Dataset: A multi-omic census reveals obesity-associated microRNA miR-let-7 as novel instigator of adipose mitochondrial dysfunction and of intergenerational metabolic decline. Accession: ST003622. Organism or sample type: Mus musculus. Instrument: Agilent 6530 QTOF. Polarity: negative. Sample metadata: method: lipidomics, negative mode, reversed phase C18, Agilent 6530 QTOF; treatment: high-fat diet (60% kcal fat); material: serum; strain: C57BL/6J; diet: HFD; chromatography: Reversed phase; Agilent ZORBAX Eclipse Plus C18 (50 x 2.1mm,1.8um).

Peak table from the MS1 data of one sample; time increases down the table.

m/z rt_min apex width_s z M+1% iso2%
1145.690 4.34 1.2e3 4 - - -
1099.667 4.34 1.1e3 6 1 77 -
628.496 4.34 1.5e3 7 1 38 -
155.003 4.35 2.1e3 6 - - -
879.617 4.35 1.5e3 5 - - -
616.497 4.36 2.3e3 5 1 39 -
101.005 4.38 2.2e3 23 - - -
876.599 4.38 1.1e3 11 1 72 -
917.540 4.39 2.1e3 7 1 62 -
253.034 4.39 1.3e3 6 - - -
171.100 4.39 1.3e3 3 - - -
702.545 4.39 1.2e3 8 - - -
953.538 4.39 1.4e3 5 1 51 -
772.524 4.40 1.4e3 4 - - -
422.137 4.41 2.2e3 13 - - -
703.004 4.41 1.3e3 25 - - -
319.230 4.41 1.2e3 18 - - -
771.530 4.43 3.4e3 9 - - -
393.298 4.44 2.2e3 6 1 34 -
721.504 4.44 1.2e3 5 - - -
785.580 4.45 1.7e3 9 - - -
892.549 4.46 1.8e3 5 1 73 -
772.538 4.46 1.5e3 4 - - -
269.249 4.46 1.4e3 12 - - -
715.038 4.46 1.1e3 10 - - -
874.582 4.47 2.5e3 8 1 67 -
283.032 4.47 1.3e3 3 - - -
551.033 4.48 3.0e3 78 - - -
983.011 4.48 1.3e3 53 - - -
224.028 4.48 2.6e3 28 - - -
709.021 4.48 1.9e3 49 - - -
233.031 4.48 1.4e3 14 - - -
688.455 4.48 1.2e3 6 1 56 -
704.453 4.48 1.1e3 6 1 56 -
219.005 4.49 1.1e3 10 - - -
151.000 4.50 1.8e3 96 - - -
869.556 4.50 1.5e3 8 - - -
300.012 4.50 1.5e3 22 - - -
712.922 4.51 1.3e3 5 2 87 -
283.039 4.51 1.3e3 5 - - -
810.536 4.51 1.1e3 10 - - -
217.123 4.52 1.9e3 6 - - -
155.006 4.52 1.7e3 13 - - -
195.087 4.52 1.3e3 3 - - -
209.007 4.52 1.3e3 31 - - -
373.013 4.53 2.3e3 28 - - -
1065.702 4.53 2.0e3 5 1 71 35
358.998 4.53 1.7e3 7 - - -
913.585 4.53 1.6e3 7 1 85 51
417.037 4.53 1.1e3 56 - - -
870.550 4.53 2.0e3 7 - - -
335.037 4.53 1.5e3 29 - - -
756.561 4.54 1.6e3 8 1 59 -
482.152 4.54 1.5e3 52 - - -
285.182 4.54 1.4e3 23 - - -
415.308 4.54 1.3e3 23 - - -
363.252 4.54 1.1e3 12 - - -
291.010 4.55 2.5e3 34 - - -
197.052 4.55 1.9e3 43 - - -
269.095 4.55 1.7e3 9 - - -
423.140 4.55 1.5e3 9 - - -
365.263 4.55 1.2e3 6 - - -
224.027 4.56 2.3e3 13 - - -
181.073 4.56 2.3e3 22 - - -
419.315 4.56 2.2e3 4 - - -
269.090 4.56 1.8e3 7 - - -
171.099 4.56 1.6e3 5 - - -
696.540 4.56 1.6e3 8 1 54 -
1165.576 4.56 1.4e3 5 1 61 -
171.135 4.56 1.1e3 7 - - -
812.545 4.57 3.2e3 11 1 60 -
89.026 4.57 3.1e3 11 - - -
791.548 4.57 2.2e3 9 - - -
1083.577 4.57 2.1e3 7 1 63 -
223.140 4.57 1.7e3 7 - - -
217.164 4.57 1.2e3 9 - - -
382.013 4.57 1.1e3 11 - - -
1007.592 4.58 3.4e3 6 1 57 -
155.002 4.58 1.9e3 8 - - -
375.181 4.58 1.9e3 6 - - -
1089.596 4.58 1.8e3 6 1 66 -
283.035 4.58 1.5e3 11 - - -
1171.594 4.58 1.2e3 5 1 69 -
172.032 4.58 1.1e3 9 - - -
860.598 4.58 2.6e3 7 - - -
1001.572 4.58 2.6e3 6 1 54 -
774.539 4.58 2.0e3 5 - - -
1452.855 4.58 1.9e3 6 1 79 39
792.541 4.58 1.7e3 6 1 59 -
1464.144 4.58 1.4e3 4 1 94 47
1107.557 4.58 1.2e3 6 1 78 -
778.502 4.58 1.1e3 5 - - -
737.536 4.59 3.0e3 6 1 65 57
1025.555 4.59 2.4e3 5 - - -
179.058 4.59 2.2e3 9 - - -
1330.063 4.59 1.9e3 4 1 79 40
340.127 4.59 1.9e3 45 - - -
159.981 4.59 1.6e3 6 - - -
411.348 4.59 1.4e3 15 - - -
685.543 4.59 1.3e3 5 - - -
